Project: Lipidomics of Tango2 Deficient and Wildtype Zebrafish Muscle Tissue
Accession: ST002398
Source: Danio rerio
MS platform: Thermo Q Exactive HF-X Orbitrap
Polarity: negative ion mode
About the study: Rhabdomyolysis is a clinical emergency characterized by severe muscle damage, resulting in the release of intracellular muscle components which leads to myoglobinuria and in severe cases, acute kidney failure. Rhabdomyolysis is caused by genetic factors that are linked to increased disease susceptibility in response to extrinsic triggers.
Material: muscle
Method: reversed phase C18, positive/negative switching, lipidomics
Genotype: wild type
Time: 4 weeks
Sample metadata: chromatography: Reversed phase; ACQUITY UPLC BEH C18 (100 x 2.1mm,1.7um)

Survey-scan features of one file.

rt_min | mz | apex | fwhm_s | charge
9.64 | 619.569 | 1.9e6 | 15 | -
9.64 | 677.610 | 7.8e5 | 11 | -
9.66 | 694.483 | 2.7e6 | 6 | -
9.66 | 486.280 | 2.3e6 | 5 | -
9.66 | 281.249 | 2.2e6 | 6 | -
9.66 | 478.295 | 1.4e6 | 5 | -
9.68 | 485.274 | 2.9e6 | 5 | -
9.68 | 744.499 | 2.9e6 | 5 | -
9.68 | 293.180 | 2.7e6 | 6 | -
9.68 | 834.524 | 2.7e6 | 7 | -
9.68 | 563.229 | 2.5e6 | 5 | -
9.68 | 529.239 | 2.1e6 | 5 | -
9.68 | 309.174 | 2.0e6 | 5 | -
9.68 | 560.229 | 2.0e6 | 5 | -
9.68 | 893.569 | 1.9e6 | 11 | -
9.68 | 528.240 | 1.8e6 | 5 | -
9.68 | 822.486 | 1.8e6 | 6 | -
9.68 | 557.230 | 1.8e6 | 5 | -
9.68 | 651.594 | 1.6e6 | 6 | -
9.68 | 325.184 | 1.3e6 | 5 | -
9.68 | 637.579 | 1.0e6 | 6 | -
9.70 | 735.584 | 2.6e6 | 9 | -
9.70 | 353.201 | 2.0e6 | 5 | -
9.70 | 716.570 | 1.9e6 | 9 | 1
9.70 | 782.500 | 1.8e6 | 16 | -
9.70 | 548.188 | 1.8e6 | 5 | -
9.70 | 546.190 | 1.7e6 | 5 | -
9.70 | 844.550 | 1.6e6 | 6 | -
9.70 | 795.080 | 8.1e5 | 12 | -
9.72 | 746.609 | 2.4e6 | 7 | -
9.74 | 835.472 | 1.9e6 | 5 | -
9.74 | 1511.108 | 1.7e6 | 5 | -
9.74 | 1239.764 | 1.2e6 | 5 | -
9.79 | 1504.065 | 2.1e6 | 10 | 1
9.79 | 1556.088 | 1.7e6 | 5 | 1
9.81 | 949.443 | 2.4e6 | 6 | 1
9.81 | 563.542 | 1.8e6 | 6 | -
9.81 | 729.617 | 1.4e6 | 17 | -
9.81 | 862.593 | 1.2e6 | 11 | -
9.81 | 888.451 | 1.2e6 | 7 | -
9.81 | 561.524 | 9.5e5 | 5 | -
9.81 | 975.462 | 9.1e5 | 12 | -
9.83 | 1529.063 | 2.6e6 | 6 | -
9.83 | 841.583 | 2.3e6 | 10 | -
9.83 | 946.619 | 2.1e6 | 5 | -
9.83 | 856.513 | 1.9e6 | 12 | -
9.83 | 862.436 | 1.5e6 | 10 | -
9.83 | 1482.076 | 1.3e6 | 5 | -
9.83 | 452.279 | 1.3e6 | 7 | -
9.83 | 327.005 | 5.9e5 | 17 | -
9.85 | 746.579 | 2.8e6 | 9 | -
9.85 | 870.589 | 2.1e6 | 11 | 1
9.85 | 758.514 | 2.0e6 | 11 | 1
9.85 | 863.532 | 1.3e6 | 21 | -
9.87 | 1007.900 | 2.6e6 | 14 | -
9.87 | 642.514 | 2.3e6 | 6 | -
9.87 | 616.500 | 1.2e6 | 5 | -
9.87 | 818.536 | 1.1e6 | 15 | 1
9.87 | 730.621 | 8.1e5 | 25 | -
9.87 | 907.435 | 7.5e5 | 6 | -
9.89 | 1509.093 | 2.4e6 | 10 | -
9.89 | 1646.145 | 2.2e6 | 9 | 1
9.89 | 1029.876 | 1.8e6 | 19 | -
9.89 | 1672.157 | 1.7e6 | 6 | 1
9.89 | 1660.157 | 1.5e6 | 10 | 1
9.89 | 593.554 | 9.4e5 | 10 | -
9.91 | 1555.151 | 2.9e6 | 5 | 1
9.91 | 1450.143 | 2.8e6 | 6 | 1
9.91 | 1529.141 | 2.8e6 | 5 | 1
9.91 | 906.618 | 1.5e6 | 6 | -
9.91 | 1684.157 | 9.9e5 | 6 | 1
9.91 | 1524.092 | 9.1e5 | 7 | -
9.93 | 1449.085 | 2.0e6 | 5 | -
9.93 | 1485.212 | 1.7e6 | 5 | -
9.93 | 737.540 | 1.7e6 | 6 | -
9.93 | 1453.063 | 1.6e6 | 5 | -
9.93 | 1518.127 | 1.5e6 | 7 | -
9.93 | 892.608 | 1.1e6 | 7 | -
9.95 | 760.560 | 3.0e6 | 7 | -
9.95 | 1017.840 | 2.8e6 | 7 | 1
9.95 | 1478.064 | 2.5e6 | 7 | -
9.95 | 781.634 | 1.8e6 | 5 | -
9.95 | 1008.905 | 1.6e6 | 11 | -
9.95 | 1044.860 | 1.5e6 | 11 | -
9.95 | 579.537 | 7.1e5 | 6 | -
9.97 | 1541.207 | 2.3e6 | 6 | -
9.97 | 1504.079 | 2.1e6 | 10 | -
9.99 | 794.532 | 2.3e6 | 10 | -
9.99 | 775.550 | 2.0e6 | 6 | -
9.99 | 699.498 | 1.2e6 | 6 | -
9.99 | 570.511 | 1.0e6 | 5 | -
10.01 | 743.485 | 2.9e6 | 7 | 1
10.01 | 858.568 | 1.6e6 | 5 | -
10.01 | 229.009 | 6.8e5 | 19 | -
10.01 | 431.120 | 6.4e5 | 11 | -
10.04 | 870.549 | 2.8e6 | 9 | 1
10.04 | 1648.158 | 2.4e6 | 7 | 1
10.04 | 697.482 | 1.7e6 | 9 | -
10.04 | 255.233 | 1.7e6 | 9 | -
10.04 | 1655.143 | 1.5e6 | 5 | -
